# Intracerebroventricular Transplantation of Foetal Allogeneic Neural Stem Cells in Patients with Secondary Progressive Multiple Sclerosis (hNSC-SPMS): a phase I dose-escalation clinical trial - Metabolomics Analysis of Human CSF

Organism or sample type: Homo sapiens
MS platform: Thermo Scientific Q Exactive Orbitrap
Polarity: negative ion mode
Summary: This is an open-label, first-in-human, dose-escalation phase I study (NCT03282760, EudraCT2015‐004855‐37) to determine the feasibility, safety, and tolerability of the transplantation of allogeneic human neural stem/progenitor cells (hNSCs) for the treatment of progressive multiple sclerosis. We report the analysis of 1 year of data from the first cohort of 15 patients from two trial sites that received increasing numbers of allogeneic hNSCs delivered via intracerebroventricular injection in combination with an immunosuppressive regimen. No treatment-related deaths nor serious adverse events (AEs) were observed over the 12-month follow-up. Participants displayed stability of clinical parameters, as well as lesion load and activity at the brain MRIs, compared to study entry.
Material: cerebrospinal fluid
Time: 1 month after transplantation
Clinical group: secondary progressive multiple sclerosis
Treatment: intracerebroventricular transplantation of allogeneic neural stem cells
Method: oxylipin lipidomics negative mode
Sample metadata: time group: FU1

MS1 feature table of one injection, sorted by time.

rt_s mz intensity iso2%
25 198.0781 4.0e4 -
25 110.0429 3.9e4 -
25 188.0573 3.7e4 -
25 129.0295 3.2e4 -
25 167.0567 2.9e4 -
25 246.0998 2.9e4 -
25 215.1287 2.5e4 -
25 561.0416 2.3e4 -
25 170.8326 2.2e4 -
25 261.8513 2.2e4 -
25 225.0890 2.1e4 -
25 229.1444 2.1e4 -
25 181.9178 2.1e4 -
26 133.0510 1.3e5 -
26 104.0422 3.9e4 -
26 213.0778 3.4e4 -
26 158.0716 3.2e4 -
26 220.0840 2.8e4 -
26 196.0624 2.6e4 -
26 210.0782 2.5e4 -
26 375.8440 2.2e4 -
26 126.0186 2.0e4 -
26 137.0458 3.6e4 -
26 147.0305 2.7e4 -
26 584.1391 2.4e4 -
26 141.9116 2.2e4 -
26 199.0723 2.4e4 -
26 743.1407 2.4e4 -
26 227.0937 2.3e4 -
27 169.0510 3.1e4 -
27 196.0724 2.8e4 -
27 249.0996 2.2e4 -
27 146.9225 8.8e4 -
28 237.0993 2.8e4 -
28 122.0713 2.4e4 -
28 218.1045 3.0e4 -
28 274.1315 2.8e4 -
28 256.1206 2.3e4 -
28 169.0863 2.2e4 -
28 140.0344 2.0e4 -
